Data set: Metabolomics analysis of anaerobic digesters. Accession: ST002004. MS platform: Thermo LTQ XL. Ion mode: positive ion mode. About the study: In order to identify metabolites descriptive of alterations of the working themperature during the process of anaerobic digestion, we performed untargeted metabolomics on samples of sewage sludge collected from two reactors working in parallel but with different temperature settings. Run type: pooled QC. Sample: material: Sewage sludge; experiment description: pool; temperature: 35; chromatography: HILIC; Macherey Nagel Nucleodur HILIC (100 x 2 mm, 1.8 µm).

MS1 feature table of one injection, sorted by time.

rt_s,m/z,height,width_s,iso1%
610,286.129,1.7e4,9,-
610,286.126,1.6e4,11,-
610,307.067,1.3e4,17,-
610,631.169,1.2e4,4,100
610,130.058,9.6e3,8,-
611,60.044,3.2e5,4,-
611,303.042,4.8e4,11,-
612,362.105,1.8e4,13,-
613,303.074,2.6e5,14,-
613,320.086,9.3e4,5,-
613,164.107,4.8e4,7,-
613,305.055,2.2e4,18,-
613,146.093,2.1e4,11,-
613,88.075,8.1e4,28,-
613,303.079,5.4e4,7,-
614,303.096,3.3e4,16,-
614,303.045,1.9e4,14,-
614,361.121,1.4e4,21,-
615,165.109,1.4e5,4,-
615,268.097,3.8e4,5,-
615,150.094,1.4e4,44,-
615,193.143,1.4e4,7,-
616,77.071,1.1e4,6,-
617,286.120,5.6e4,32,-
617,304.063,5.0e4,10,-
617,189.123,4.3e4,13,-
617,401.035,1.3e4,17,-
618,60.044,3.1e5,4,-
618,303.060,1.2e5,14,-
618,286.106,4.2e4,15,-
618,164.116,2.7e4,15,-
618,643.084,2.3e4,27,-
618,246.144,1.2e4,18,-
618,164.098,1.0e4,7,-
619,164.106,4.7e4,13,-
619,288.117,2.9e4,39,-
619,242.087,2.0e4,19,-
619,229.154,1.9e4,12,-
619,303.034,1.6e4,11,-
620,370.295,2.4e4,26,-
620,502.373,2.1e4,27,-
620,286.097,1.6e4,20,-
620,330.151,1.5e4,14,-
621,320.087,4.8e4,7,-
621,286.125,2.4e4,15,-
621,435.250,1.4e4,14,-
621,119.089,1.2e4,14,-
621,286.134,1.0e4,8,-
621,60.044,3.1e5,4,-
621,268.103,7.6e4,28,-
621,343.018,2.8e4,13,-
621,260.160,1.0e4,14,-
621,546.399,9.9e3,12,-
622,165.109,2.4e5,7,5
623,164.113,8.8e4,9,16
623,303.055,3.9e4,6,-
623,164.115,3.6e4,13,-
623,277.052,3.6e4,13,-
623,164.171,2.1e4,16,-
623,269.100,1.6e4,9,-
623,222.112,1.3e4,12,-
623,158.012,1.2e4,13,-
623,151.096,1.2e4,19,-
623,523.301,1.0e4,10,-
623,207.159,8.6e3,7,-
623,83.060,8.4e3,8,-
624,341.023,3.8e5,20,7
624,164.049,2.0e4,17,-
624,164.100,1.9e4,8,-
624,260.044,1.2e4,9,-
624,104.107,9.6e3,11,-
624,146.099,9.6e3,4,-
624,274.274,9.2e3,13,-
625,123.091,1.4e5,15,-
625,116.070,1.4e5,6,-
625,140.001,5.5e4,11,-
625,570.162,4.3e4,17,-
625,219.017,3.4e4,9,-
625,170.128,2.6e4,10,-
625,226.122,1.5e4,12,-
625,553.207,1.4e4,7,-
625,332.058,8.0e3,5,-
626,101.071,5.2e4,16,-
626,181.028,4.9e4,15,-
626,571.219,1.4e4,8,-
627,449.216,9.4e4,5,16
627,158.996,2.4e4,12,-
627,401.177,2.4e4,7,-
627,204.141,1.9e4,15,-
627,378.979,1.6e4,9,-
627,222.152,9.5e3,12,-
628,176.139,1.3e5,6,7
628,263.178,3.6e4,6,-
628,218.033,2.4e4,11,-
628,81.987,2.0e4,14,-
628,196.952,1.3e4,7,-
629,60.044,3.8e5,6,-
629,200.023,3.4e5,10,5
629,192.141,5.6e4,15,-
629,136.940,4.5e4,9,-
629,326.068,4.1e4,8,-
629,178.125,2.5e4,12,-
629,199.038,1.9e4,14,-
629,120.966,3.0e5,3,-
629,363.005,7.2e4,5,-
629,507.328,1.8e4,7,-
630,180.978,8.5e4,5,-
630,222.005,3.0e4,7,-
630,218.943,1.5e4,4,-
631,419.277,2.7e4,9,-
631,240.999,2.6e4,16,-
631,122.964,2.3e4,6,-
631,180.987,1.9e4,8,-
632,593.201,2.0e5,4,18
632,450.649,4.5e4,5,54
632,156.042,2.6e4,7,-
632,609.175,2.6e4,7,-
632,391.102,2.4e4,5,-
632,404.990,1.0e4,4,-
633,79.989,2.7e5,6,-
633,146.093,2.9e4,7,-
633,106.971,2.8e4,9,-
633,426.987,2.0e4,10,-
633,463.302,2.0e4,9,-
633,406.073,1.4e4,4,-
633,366.055,1.3e4,6,-
634,369.013,2.0e5,5,-
634,451.016,7.3e4,7,-
634,187.031,2.5e4,4,-
634,533.019,2.5e4,11,-
634,268.099,2.3e4,7,-
634,286.970,1.5e4,7,-
635,269.009,3.5e4,7,-
636,140.068,8.9e4,26,-
636,349.027,2.6e4,8,-
636,164.948,1.9e4,11,-
636,80.948,1.1e5,20,-
636,62.981,1.8e4,7,-
638,186.998,2.8e5,3,-
638,239.102,6.6e4,9,-
638,165.016,4.0e4,9,-
638,269.011,3.1e4,5,-
638,350.994,2.8e4,9,-
638,277.061,2.8e4,12,-
639,186.983,4.2e4,25,-
639,65.012,3.3e4,14,-
639,408.960,3.1e4,9,-
639,240.103,2.1e4,10,-
639,93.809,1.3e4,10,-
640,186.986,5.4e4,16,-
640,64.023,4.1e4,11,-
640,543.150,3.8e4,8,-
640,625.153,3.0e4,8,-
641,447.076,3.6e5,12,11
641,352.004,2.4e5,31,-
641,529.078,1.6e5,11,12
641,268.990,9.4e4,9,-
641,299.044,4.9e4,7,-
641,186.977,4.2e4,10,-
641,66.148,2.3e4,71,-
641,775.090,2.3e4,9,-
641,90.976,1.9e4,17,-
642,499.186,4.3e4,9,-
642,186.981,4.1e4,14,-
642,82.945,4.0e4,8,-
642,477.205,2.4e4,5,-
642,517.011,2.2e4,5,-
643,611.081,9.0e4,10,-
643,521.168,2.7e4,9,-
643,568.176,4.6e4,13,-
643,598.013,4.4e4,27,-
643,268.984,4.4e4,27,-
643,367.069,4.3e4,15,-
643,121.974,2.7e4,11,-
643,204.967,1.6e4,5,-
644,761.018,4.9e4,17,-
644,693.085,4.5e4,13,-
644,268.935,2.6e4,17,-
644,269.061,2.3e4,18,-
644,99.360,1.7e4,7,-
646,187.003,8.1e4,20,-
646,268.986,4.0e4,22,-
646,268.977,4.0e4,24,-
646,435.009,3.5e4,23,-
646,330.061,2.1e4,12,-
646,134.018,2.0e4,16,-
646,298.025,1.9e4,13,-
647,326.957,4.3e4,41,-
648,597.009,2.7e5,24,-
648,679.014,9.9e4,25,-
648,326.068,3.9e4,17,-
648,308.090,3.7e4,4,-
648,165.016,3.4e4,11,-
649,82.026,1.1e5,45,-
649,106.996,3.4e4,6,-
649,254.983,3.4e4,12,-
649,104.978,7.6e4,5,-
650,283.047,2.2e4,7,-
650,104.743,1.5e4,14,-
651,434.008,1.3e5,28,-
